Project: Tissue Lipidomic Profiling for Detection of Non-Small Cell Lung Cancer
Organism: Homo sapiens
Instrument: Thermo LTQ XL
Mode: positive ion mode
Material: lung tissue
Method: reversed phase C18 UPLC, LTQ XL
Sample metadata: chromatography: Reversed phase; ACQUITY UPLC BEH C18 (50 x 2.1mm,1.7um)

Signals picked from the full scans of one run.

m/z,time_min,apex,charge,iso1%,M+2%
756.242,7.81,1.7e4,-,-,-
1448.814,7.81,1.6e4,-,-,-
812.343,7.81,1.3e4,-,-,-
758.157,7.81,1.2e4,-,-,-
758.950,7.81,1.1e4,3,126,-
206.543,7.81,9.7e3,-,-,-
716.060,7.81,9.5e3,-,-,-
864.664,7.81,9.4e3,-,-,-
715.145,7.81,9.4e3,-,-,-
789.873,7.81,7.8e3,-,-,-
757.190,7.81,7.5e3,-,-,-
759.663,7.83,4.6e4,-,-,-
189.646,7.83,4.2e4,-,-,-
780.552,7.83,2.8e4,-,-,-
758.878,7.83,2.6e4,3,168,-
758.834,7.83,2.5e4,1,53,-
759.708,7.83,2.3e4,-,-,-
758.284,7.83,2.1e4,2,128,-
759.184,7.83,2.0e4,-,-,-
758.186,7.83,1.9e4,-,-,-
860.616,7.83,1.7e4,-,-,-
759.405,7.83,1.7e4,3,86,-
758.975,7.83,1.6e4,3,117,-
758.093,7.83,1.6e4,-,-,-
758.916,7.83,1.6e4,2,83,-
758.905,7.83,1.5e4,3,70,-
759.454,7.83,1.5e4,-,-,-
710.516,7.83,1.5e4,-,-,-
874.537,7.83,1.4e4,-,-,-
759.048,7.83,1.3e4,3,135,-
758.259,7.83,1.3e4,-,-,-
759.136,7.83,1.3e4,-,-,-
758.131,7.83,1.2e4,1,76,-
760.650,7.83,1.2e4,-,-,-
759.818,7.83,1.1e4,-,-,-
759.004,7.83,1.0e4,-,-,-
758.113,7.83,9.0e3,-,-,-
502.333,7.84,5.0e3,-,-,-
787.753,7.86,6.0e4,1,57,-
781.447,7.86,5.8e4,1,60,-
731.940,7.86,4.9e4,-,-,-
737.656,7.86,4.5e4,-,-,-
1446.943,7.86,3.8e4,-,-,-
758.779,7.86,2.7e4,2,55,-
780.401,7.86,2.5e4,1,48,-
197.260,7.86,2.0e4,-,-,-
763.601,7.86,1.9e4,-,-,-
738.613,7.86,1.9e4,-,-,-
758.887,7.86,1.9e4,2,97,-
758.993,7.86,1.8e4,-,-,-
758.968,7.86,1.8e4,3,105,-
761.632,7.86,1.7e4,-,-,-
102.377,7.86,1.6e4,-,-,-
1454.874,7.86,1.5e4,-,-,-
1455.815,7.86,1.4e4,-,-,-
759.971,7.86,1.4e4,-,-,-
758.287,7.86,1.4e4,-,-,-
759.096,7.86,1.2e4,-,-,-
759.851,7.86,1.2e4,-,-,-
758.676,7.88,6.3e4,1,45,-
814.130,7.88,5.9e4,1,23,-
810.807,7.88,5.7e4,-,-,-
731.985,7.88,5.6e4,-,-,-
813.073,7.88,5.1e4,1,82,-
809.756,7.88,5.1e4,-,-,-
710.331,7.88,4.8e4,-,-,-
711.238,7.88,4.6e4,-,-,-
711.195,7.88,4.2e4,-,-,-
712.103,7.88,4.1e4,-,-,-
782.542,7.88,4.1e4,-,-,-
784.665,7.88,4.0e4,-,-,-
757.531,7.88,4.0e4,-,-,-
755.635,7.88,3.9e4,-,-,-
709.426,7.88,3.7e4,-,-,-
815.242,7.88,3.6e4,-,-,-
735.698,7.88,3.5e4,-,-,-
732.978,7.88,3.5e4,-,-,-
192.857,7.88,3.5e4,-,-,-
712.145,7.88,3.4e4,-,-,-
809.703,7.88,3.4e4,-,-,-
710.288,7.88,3.3e4,-,-,-
815.189,7.88,3.2e4,-,-,-
814.182,7.88,3.1e4,-,-,-
732.031,7.88,3.1e4,-,-,-
734.744,7.88,3.1e4,-,-,-
736.652,7.88,3.0e4,-,-,-
713.012,7.88,3.0e4,-,-,-
785.694,7.88,3.0e4,-,-,-
808.654,7.88,3.0e4,-,-,-
731.038,7.88,2.9e4,-,-,-
759.485,7.88,2.7e4,-,-,-
709.469,7.88,2.6e4,-,-,-
840.744,7.88,2.6e4,-,-,-
756.681,7.88,2.5e4,-,-,-
760.484,7.88,2.4e4,-,-,-
781.496,7.88,2.4e4,-,-,-
710.374,7.88,2.4e4,-,-,-
761.488,7.88,2.1e4,1,77,-
757.678,7.88,2.1e4,-,-,-
731.083,7.88,2.1e4,-,-,-
841.855,7.88,2.0e4,-,-,-
733.791,7.88,1.9e4,-,-,-
708.566,7.88,1.9e4,-,-,-
737.609,7.88,1.8e4,-,-,-
713.055,7.88,1.7e4,-,-,-
755.685,7.88,1.7e4,-,-,-
840.686,7.88,1.6e4,-,-,-
192.979,7.88,1.6e4,-,-,-
843.078,7.88,1.5e4,-,-,-
192.985,7.88,1.5e4,-,-,-
838.414,7.88,1.4e4,-,-,-
839.636,7.88,1.3e4,-,-,-
688.758,7.88,1.1e4,-,-,-
759.033,7.88,1.1e4,-,-,-
840.801,7.88,1.1e4,-,-,-
838.472,7.88,1.1e4,-,-,-
757.237,7.88,1.0e4,-,-,-
759.262,7.88,9.8e3,-,-,-
780.452,7.88,8.7e3,-,-,-
814.189,7.90,1.1e4,-,-,-
784.694,7.92,3.5e4,1,70,-
784.676,7.92,3.4e4,-,-,-
788.598,7.92,3.0e4,-,-,-
820.584,7.92,2.0e4,-,-,-
785.515,7.92,1.9e4,-,-,-
702.584,7.92,1.7e4,-,-,-
758.919,7.92,1.5e4,2,106,-
759.350,7.92,1.1e4,-,-,-
808.713,7.92,5.9e3,-,-,-
712.059,7.92,5.6e3,-,-,-
812.025,7.92,5.2e3,-,-,-
785.649,7.93,5.5e4,-,-,-
755.640,7.93,1.1e4,-,-,-
786.547,7.93,1.0e4,-,-,-
762.547,7.93,1.0e4,-,-,-
781.554,7.93,9.2e3,-,-,-
732.079,7.93,6.3e3,-,-,-
731.133,7.93,4.6e3,-,-,-
761.492,7.96,1.7e4,-,-,-
739.575,7.96,1.2e4,1,52,-
716.665,7.96,1.2e4,-,-,-
804.287,7.96,1.2e4,-,-,-
810.919,7.96,1.1e4,-,-,-
741.453,7.96,1.1e4,-,-,-
765.619,7.96,1.1e4,-,-,-
741.501,7.96,1.1e4,-,-,-
805.379,7.96,1.1e4,-,-,-
764.608,7.96,1.1e4,-,-,-
809.815,7.96,1.0e4,-,-,-
778.333,7.96,1.0e4,-,-,-
717.584,7.96,1.0e4,-,-,-
739.619,7.96,1.0e4,1,49,-
715.793,7.96,1.0e4,-,-,-
765.569,7.96,9.9e3,-,-,-
806.420,7.96,9.2e3,-,-,-
777.296,7.96,8.2e3,-,-,-
742.421,7.96,7.6e3,-,-,-
738.658,7.96,7.2e3,-,-,-
779.374,7.96,6.5e3,-,-,-
842.970,7.96,6.4e3,-,-,-
715.748,7.96,6.2e3,-,-,-
803.195,7.96,5.9e3,-,-,-
776.310,7.96,5.8e3,-,-,-
766.674,7.96,5.4e3,-,-,-
752.625,7.96,5.4e3,-,-,-
767.599,7.96,5.2e3,-,-,-
806.472,7.96,5.1e3,-,-,-
714.878,7.96,5.1e3,-,-,-
766.634,7.96,5.1e3,-,-,-
844.143,7.96,4.9e3,-,-,-
718.542,7.96,4.7e3,-,-,-
764.559,7.96,4.3e3,-,-,-
792.610,7.98,2.6e4,1,78,28
787.613,7.98,2.5e4,-,-,-
835.617,7.98,2.1e4,-,-,-
758.477,7.98,1.8e4,-,-,-
199.124,7.98,1.4e4,-,-,-
758.390,7.98,1.3e4,-,-,-
196.275,7.98,1.2e4,-,-,-
784.353,7.98,9.9e3,3,200,-
682.571,7.98,9.4e3,-,-,-
740.486,7.98,8.6e3,-,-,-
760.537,7.99,1.7e4,-,-,-
717.594,7.99,1.5e4,-,-,-
803.250,7.99,6.2e3,-,-,-
741.420,7.99,4.6e3,-,-,-
776.347,7.99,4.5e3,-,-,-
794.033,7.99,4.1e3,-,-,-
793.996,7.99,4.1e3,-,-,-
784.653,8.02,5.0e4,-,-,-
784.518,8.02,4.9e4,1,51,-
784.682,8.02,2.9e4,-,-,-
196.150,8.02,2.8e4,-,-,-
786.626,8.02,2.1e4,-,-,-
746.573,8.02,1.6e4,-,-,-
806.568,8.02,1.6e4,-,-,-
768.568,8.02,1.6e4,-,-,-
761.601,8.02,1.5e4,-,-,-
758.382,8.02,1.4e4,-,-,-
736.591,8.02,1.4e4,-,-,-
